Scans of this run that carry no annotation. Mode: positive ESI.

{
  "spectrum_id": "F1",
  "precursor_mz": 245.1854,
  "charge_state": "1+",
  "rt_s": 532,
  "msms": [[114.092, 100], [115.095, 7], [117.960, 4], [118.967, 6], [124.087, 61], [128.143, 4], [158.117, 20], [198.221, 27], [199.225, 9], [212.879, 4], [230.890, 7], [235.895, 11], [240.874, 6], [245.186, 57]]
}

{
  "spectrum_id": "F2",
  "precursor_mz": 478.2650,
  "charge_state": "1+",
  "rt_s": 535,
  "msms": [[90.978, 61], [98.985, 14], [111.045, 9], [155.070, 100], [173.083, 23], [200.240, 38], [201.242, 13], [242.288, 30], [311.300, 37], [389.182, 7], [411.167, 10], [433.207, 90], [433.338, 22], [439.128, 12]]
}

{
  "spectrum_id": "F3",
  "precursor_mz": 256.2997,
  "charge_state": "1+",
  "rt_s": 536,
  "msms": [[144.175, 14], [145.178, 2], [186.221, 1], [256.299, 100]]
}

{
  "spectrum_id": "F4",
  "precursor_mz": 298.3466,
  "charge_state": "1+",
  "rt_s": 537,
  "msms": [[102.128, 2], [123.092, 1], [186.221, 21], [187.225, 3], [214.253, 1], [298.346, 100]]
}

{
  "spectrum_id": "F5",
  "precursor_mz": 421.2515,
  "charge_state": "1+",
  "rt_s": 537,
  "msms": [[173.011, 22], [174.990, 29], [177.005, 20], [189.005, 40], [335.166, 18], [337.182, 21], [339.198, 16], [355.192, 21], [357.208, 100], [358.211, 26], [359.209, 55], [375.219, 55], [376.222, 16], [377.219, 38]]
}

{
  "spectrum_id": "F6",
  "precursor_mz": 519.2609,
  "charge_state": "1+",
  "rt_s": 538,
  "msms": [[85.077, 2], [87.092, 22], [130.160, 1], [251.051, 3], [264.269, 3], [307.114, 3], [363.171, 5], [364.181, 2], [419.241, 1], [438.134, 2], [439.123, 17], [457.143, 2], [475.148, 1], [519.261, 100]]
}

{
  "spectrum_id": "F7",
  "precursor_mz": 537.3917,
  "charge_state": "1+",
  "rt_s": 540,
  "msms": [[85.077, 6], [90.978, 1], [167.130, 1], [200.240, 4], [239.892, 1], [264.268, 21], [270.320, 1], [282.283, 1], [406.046, 1], [497.279, 24], [498.282, 7], [520.517, 1], [537.394, 100]]
}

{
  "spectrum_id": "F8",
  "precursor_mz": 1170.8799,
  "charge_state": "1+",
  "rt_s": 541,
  "msms": [[81.070, 4], [89.060, 4], [95.086, 4], [103.076, 6], [255.231, 100], [256.235, 15], [281.247, 5], [283.263, 7], [309.278, 70], [310.282, 14]]
}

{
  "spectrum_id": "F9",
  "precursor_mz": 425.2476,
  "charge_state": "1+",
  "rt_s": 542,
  "msms": [[118.968, 29], [160.990, 29], [174.992, 25], [175.008, 58], [176.988, 84], [179.001, 50], [189.024, 28], [191.001, 96], [205.017, 35], [343.201, 28], [361.204, 100], [362.207, 29], [379.215, 72], [397.226, 26]]
}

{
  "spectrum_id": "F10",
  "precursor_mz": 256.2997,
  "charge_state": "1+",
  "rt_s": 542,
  "msms": [[144.174, 15], [145.178, 2], [186.222, 1], [256.299, 100]]
}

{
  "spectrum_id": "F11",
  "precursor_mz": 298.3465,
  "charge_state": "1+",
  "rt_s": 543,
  "msms": [[102.128, 2], [123.092, 1], [186.221, 21], [187.225, 4], [298.346, 100]]
}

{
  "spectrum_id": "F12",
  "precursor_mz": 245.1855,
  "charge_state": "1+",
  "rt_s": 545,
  "msms": [[114.091, 100], [115.095, 7], [118.967, 4], [124.087, 58], [128.143, 5], [155.070, 3], [158.117, 22], [198.221, 28], [199.225, 9], [230.890, 4], [235.895, 8], [240.874, 5], [245.186, 59]]
}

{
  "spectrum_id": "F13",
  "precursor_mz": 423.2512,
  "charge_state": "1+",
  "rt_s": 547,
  "msms": [[116.972, 34], [145.016, 24], [158.995, 28], [173.011, 53], [174.990, 78], [177.008, 55], [187.029, 23], [189.006, 95], [191.004, 26], [203.021, 32], [341.198, 32], [359.209, 100], [361.204, 29], [377.220, 76]]
}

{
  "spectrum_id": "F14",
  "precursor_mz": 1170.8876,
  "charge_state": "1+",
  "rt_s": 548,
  "msms": [[81.070, 3], [89.060, 5], [95.086, 4], [103.076, 9], [255.231, 100], [256.235, 15], [281.247, 6], [283.263, 7], [309.278, 70], [310.281, 12]]
}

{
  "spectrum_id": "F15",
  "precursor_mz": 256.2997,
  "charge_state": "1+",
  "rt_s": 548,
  "msms": [[144.175, 13], [145.178, 1], [186.221, 1], [256.299, 100]]
}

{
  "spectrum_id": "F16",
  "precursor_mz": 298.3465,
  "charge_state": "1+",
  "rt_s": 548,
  "msms": [[102.128, 2], [123.092, 1], [184.206, 1], [186.221, 23], [187.225, 4], [214.252, 1], [298.346, 100]]
}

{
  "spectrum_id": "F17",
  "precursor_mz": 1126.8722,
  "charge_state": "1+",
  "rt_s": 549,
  "msms": [[81.070, 4], [83.086, 3], [89.060, 4], [95.086, 5], [103.076, 8], [255.231, 100], [256.235, 18], [281.247, 4], [283.263, 6], [309.278, 72], [310.282, 16]]
}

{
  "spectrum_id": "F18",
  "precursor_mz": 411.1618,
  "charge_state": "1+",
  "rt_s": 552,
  "msms": [[89.061, 1], [93.072, 1], [133.077, 1], [133.087, 1], [151.088, 3], [171.007, 1], [185.082, 1], [251.293, 1], [301.145, 3], [325.203, 1], [411.162, 100]]
}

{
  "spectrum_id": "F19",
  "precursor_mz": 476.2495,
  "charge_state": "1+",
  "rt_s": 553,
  "msms": [[90.978, 14], [155.070, 73], [173.083, 17], [200.237, 100], [201.241, 26], [217.110, 14], [251.050, 19], [291.117, 8], [307.114, 15], [347.183, 14], [363.179, 17], [389.186, 12], [433.206, 77], [434.217, 12]]
}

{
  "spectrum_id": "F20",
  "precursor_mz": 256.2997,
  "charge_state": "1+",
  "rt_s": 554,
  "msms": [[144.175, 15], [145.178, 2], [186.222, 1], [256.299, 100]]
}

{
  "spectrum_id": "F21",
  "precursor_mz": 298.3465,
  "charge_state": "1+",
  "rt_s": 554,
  "msms": [[102.128, 2], [186.221, 21], [187.225, 4], [214.252, 1], [298.346, 100]]
}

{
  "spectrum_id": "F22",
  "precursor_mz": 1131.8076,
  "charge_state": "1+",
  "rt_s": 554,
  "msms": [[87.045, 1], [89.061, 5], [91.058, 1], [95.017, 2], [103.076, 35], [133.087, 2], [147.103, 6], [299.066, 1], [309.283, 1], [516.384, 1], [849.580, 1], [850.594, 1], [903.618, 1], [1131.809, 100]]
}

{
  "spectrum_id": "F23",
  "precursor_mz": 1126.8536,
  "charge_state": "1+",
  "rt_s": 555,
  "msms": [[81.070, 3], [89.060, 3], [95.086, 3], [103.076, 5], [255.231, 100], [256.235, 15], [281.247, 6], [283.263, 7], [309.278, 67], [310.282, 13]]
}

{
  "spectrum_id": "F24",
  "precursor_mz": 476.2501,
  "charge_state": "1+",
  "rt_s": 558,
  "msms": [[90.977, 6], [111.045, 4], [155.070, 65], [156.075, 3], [173.083, 15], [200.237, 100], [201.240, 23], [217.107, 16], [251.049, 3], [363.173, 3], [389.186, 10], [433.206, 64], [434.209, 18]]
}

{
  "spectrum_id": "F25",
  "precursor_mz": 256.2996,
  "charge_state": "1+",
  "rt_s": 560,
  "msms": [[144.175, 14], [145.178, 2], [186.221, 1], [256.299, 100]]
}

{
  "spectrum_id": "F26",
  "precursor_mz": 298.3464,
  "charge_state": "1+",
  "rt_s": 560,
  "msms": [[85.102, 1], [102.128, 2], [186.221, 23], [187.225, 4], [214.252, 1], [298.346, 100]]
}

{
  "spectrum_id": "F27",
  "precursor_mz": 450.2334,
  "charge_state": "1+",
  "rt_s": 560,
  "msms": [[83.050, 5], [111.044, 12], [127.075, 3], [129.055, 4], [155.070, 100], [156.073, 11], [173.081, 23], [217.107, 17], [389.180, 10], [433.206, 72], [434.210, 23], [435.212, 3]]
}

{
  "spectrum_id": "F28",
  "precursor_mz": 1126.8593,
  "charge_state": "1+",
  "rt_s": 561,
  "msms": [[81.071, 3], [83.086, 3], [89.060, 5], [95.086, 5], [103.076, 9], [255.231, 100], [256.235, 16], [281.248, 6], [283.263, 8], [309.278, 70], [310.282, 14]]
}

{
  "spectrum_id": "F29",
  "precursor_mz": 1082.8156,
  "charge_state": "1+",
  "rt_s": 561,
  "msms": [[89.060, 3], [95.086, 5], [103.076, 9], [255.231, 100], [256.235, 16], [281.247, 5], [283.263, 7], [309.278, 71], [310.282, 15]]
}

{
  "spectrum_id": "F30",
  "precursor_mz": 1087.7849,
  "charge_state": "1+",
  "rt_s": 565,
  "msms": [[89.061, 4], [95.017, 2], [103.076, 33], [104.080, 1], [147.049, 2], [147.103, 6], [225.045, 2], [299.063, 1], [1087.782, 100]]
}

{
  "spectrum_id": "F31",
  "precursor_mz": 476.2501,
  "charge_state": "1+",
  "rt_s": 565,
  "msms": [[111.046, 9], [155.070, 62], [173.083, 12], [200.237, 100], [201.244, 21], [217.110, 10], [389.184, 6], [433.206, 57], [434.210, 16]]
}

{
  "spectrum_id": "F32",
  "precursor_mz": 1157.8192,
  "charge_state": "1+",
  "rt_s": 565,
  "msms": [[89.061, 5], [95.017, 3], [103.076, 42], [104.080, 1], [133.087, 1], [147.048, 2], [147.101, 11], [875.585, 2], [903.610, 2], [1157.824, 100]]
}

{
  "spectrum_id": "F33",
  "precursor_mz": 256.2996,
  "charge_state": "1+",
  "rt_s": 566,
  "msms": [[144.175, 14], [145.178, 1], [186.222, 1], [256.299, 100]]
}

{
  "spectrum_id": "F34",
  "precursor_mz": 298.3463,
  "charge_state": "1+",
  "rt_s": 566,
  "msms": [[102.128, 2], [186.221, 22], [187.225, 3], [298.346, 100]]
}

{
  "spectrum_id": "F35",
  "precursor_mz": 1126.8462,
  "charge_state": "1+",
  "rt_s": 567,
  "msms": [[81.070, 3], [89.060, 4], [95.086, 4], [103.076, 10], [255.231, 100], [256.235, 17], [281.247, 5], [283.263, 7], [309.278, 68], [310.282, 15]]
}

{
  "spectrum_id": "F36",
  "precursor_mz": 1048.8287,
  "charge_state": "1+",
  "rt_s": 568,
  "msms": [[81.071, 3], [83.086, 4], [89.061, 3], [95.086, 4], [103.076, 17], [309.278, 100], [310.281, 22]]
}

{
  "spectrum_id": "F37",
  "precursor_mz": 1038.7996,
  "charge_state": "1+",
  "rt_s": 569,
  "msms": [[81.070, 3], [83.086, 3], [89.060, 4], [95.086, 4], [103.076, 11], [255.232, 100], [256.235, 16], [281.247, 4], [283.263, 7], [309.278, 68], [310.282, 15]]
}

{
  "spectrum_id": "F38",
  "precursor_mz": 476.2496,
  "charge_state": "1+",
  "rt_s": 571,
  "msms": [[111.046, 8], [130.160, 3], [155.070, 64], [173.083, 13], [200.237, 100], [201.241, 20], [217.110, 10], [389.187, 8], [433.206, 48], [434.219, 12]]
}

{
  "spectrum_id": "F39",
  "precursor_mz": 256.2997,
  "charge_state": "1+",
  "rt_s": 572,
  "msms": [[144.175, 14], [145.178, 2], [186.222, 1], [256.299, 100]]
}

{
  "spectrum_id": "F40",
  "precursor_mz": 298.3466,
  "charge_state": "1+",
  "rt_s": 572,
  "msms": [[102.128, 2], [184.206, 1], [186.221, 21], [187.225, 3], [214.253, 1], [298.346, 100]]
}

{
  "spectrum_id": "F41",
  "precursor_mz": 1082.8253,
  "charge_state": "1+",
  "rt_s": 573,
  "msms": [[81.070, 4], [83.086, 4], [89.060, 4], [95.086, 4], [103.076, 11], [255.232, 100], [256.235, 16], [281.247, 6], [283.263, 6], [309.278, 68], [310.282, 15]]
}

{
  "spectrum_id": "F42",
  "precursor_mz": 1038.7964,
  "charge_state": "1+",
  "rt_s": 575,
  "msms": [[89.060, 4], [95.086, 5], [103.076, 14], [255.232, 100], [256.235, 16], [281.247, 5], [283.263, 7], [309.278, 69], [310.282, 15]]
}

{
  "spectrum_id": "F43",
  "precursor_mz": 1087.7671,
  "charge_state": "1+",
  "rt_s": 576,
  "msms": [[87.045, 2], [89.061, 9], [91.058, 2], [95.017, 6], [103.076, 65], [104.080, 4], [133.088, 7], [147.049, 5], [147.103, 13], [225.045, 4], [285.012, 2], [1087.782, 100]]
}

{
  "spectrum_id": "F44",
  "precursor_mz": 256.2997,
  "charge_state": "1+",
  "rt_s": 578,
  "msms": [[144.175, 15], [145.178, 2], [186.222, 1], [256.299, 100]]
}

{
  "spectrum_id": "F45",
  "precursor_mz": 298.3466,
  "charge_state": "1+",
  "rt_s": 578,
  "msms": [[102.128, 2], [186.221, 22], [187.225, 3], [298.346, 100]]
}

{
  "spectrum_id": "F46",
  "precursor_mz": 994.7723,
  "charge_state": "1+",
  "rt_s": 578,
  "msms": [[81.070, 3], [89.060, 4], [95.086, 5], [103.076, 13], [147.101, 3], [255.231, 100], [256.235, 19], [281.247, 6], [283.262, 7], [309.278, 72], [310.282, 15]]
}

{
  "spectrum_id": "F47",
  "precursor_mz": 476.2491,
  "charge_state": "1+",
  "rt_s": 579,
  "msms": [[98.985, 14], [111.046, 7], [130.160, 3], [155.070, 55], [173.081, 12], [200.237, 100], [201.243, 21], [217.110, 10], [389.188, 7], [433.205, 47], [434.209, 13]]
}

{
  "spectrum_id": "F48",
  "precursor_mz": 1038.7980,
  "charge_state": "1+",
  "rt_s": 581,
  "msms": [[81.071, 3], [89.060, 5], [95.086, 4], [103.076, 20], [147.101, 3], [255.231, 100], [256.235, 18], [281.247, 5], [283.263, 7], [309.278, 69], [310.282, 13]]
}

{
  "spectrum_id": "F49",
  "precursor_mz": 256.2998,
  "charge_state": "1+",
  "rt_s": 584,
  "msms": [[144.175, 15], [145.178, 1], [186.222, 1], [256.299, 100]]
}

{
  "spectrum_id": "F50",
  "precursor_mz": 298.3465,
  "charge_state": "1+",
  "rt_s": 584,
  "msms": [[102.128, 2], [184.205, 1], [186.222, 21], [187.225, 3], [298.346, 100]]
}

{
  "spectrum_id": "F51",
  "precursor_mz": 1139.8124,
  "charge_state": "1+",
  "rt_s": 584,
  "msms": [[81.071, 4], [89.061, 8], [95.017, 5], [95.087, 4], [103.076, 59], [133.088, 4], [147.101, 12], [269.220, 6], [269.247, 94], [281.247, 6], [297.284, 8], [309.278, 74], [310.281, 7], [1139.813, 100]]
}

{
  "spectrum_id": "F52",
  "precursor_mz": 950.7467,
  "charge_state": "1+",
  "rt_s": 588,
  "msms": [[89.061, 8], [95.017, 3], [95.087, 5], [103.076, 45], [104.080, 3], [133.086, 4], [147.049, 4], [147.102, 9], [255.231, 100], [256.235, 15], [281.247, 8], [283.263, 9], [309.278, 71], [310.282, 15]]
}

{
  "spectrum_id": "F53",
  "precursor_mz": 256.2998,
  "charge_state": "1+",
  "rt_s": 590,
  "msms": [[144.175, 14], [145.178, 2], [186.221, 1], [256.299, 100]]
}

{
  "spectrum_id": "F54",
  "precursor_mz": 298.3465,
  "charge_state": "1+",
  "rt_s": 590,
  "msms": [[102.128, 2], [186.221, 23], [187.225, 3], [214.253, 1], [298.346, 100]]
}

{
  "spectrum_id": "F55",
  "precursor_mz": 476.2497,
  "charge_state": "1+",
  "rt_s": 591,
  "msms": [[98.985, 4], [155.070, 39], [173.083, 11], [200.237, 100], [201.243, 24], [217.106, 8], [389.187, 5], [433.206, 34], [434.210, 10]]
}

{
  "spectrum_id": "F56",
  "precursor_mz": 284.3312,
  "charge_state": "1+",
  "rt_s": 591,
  "msms": [[99.081, 4], [102.129, 2], [110.073, 2], [116.972, 5], [186.221, 26], [187.225, 4], [228.898, 2], [233.900, 11], [238.879, 5], [251.911, 3], [256.891, 2], [261.895, 9], [279.904, 2], [284.330, 100]]
}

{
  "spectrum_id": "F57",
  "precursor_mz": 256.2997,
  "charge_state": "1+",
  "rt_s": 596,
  "msms": [[144.175, 15], [145.178, 2], [186.222, 1], [256.299, 100]]
}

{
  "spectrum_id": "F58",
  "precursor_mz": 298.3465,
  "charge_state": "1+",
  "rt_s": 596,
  "msms": [[102.128, 2], [184.206, 1], [186.221, 23], [187.225, 4], [298.346, 100]]
}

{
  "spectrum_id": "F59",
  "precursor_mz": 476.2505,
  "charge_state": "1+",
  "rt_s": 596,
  "msms": [[85.077, 4], [155.070, 31], [173.083, 9], [200.237, 100], [201.241, 20], [217.110, 6], [433.206, 23], [434.219, 6]]
}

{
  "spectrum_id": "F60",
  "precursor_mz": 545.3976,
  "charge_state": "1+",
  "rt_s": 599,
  "msms": [[112.088, 4], [200.237, 100], [201.241, 14], [270.315, 15], [271.320, 3]]
}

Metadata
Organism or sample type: Homo sapiens
Acquired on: Q Exactive
Preparation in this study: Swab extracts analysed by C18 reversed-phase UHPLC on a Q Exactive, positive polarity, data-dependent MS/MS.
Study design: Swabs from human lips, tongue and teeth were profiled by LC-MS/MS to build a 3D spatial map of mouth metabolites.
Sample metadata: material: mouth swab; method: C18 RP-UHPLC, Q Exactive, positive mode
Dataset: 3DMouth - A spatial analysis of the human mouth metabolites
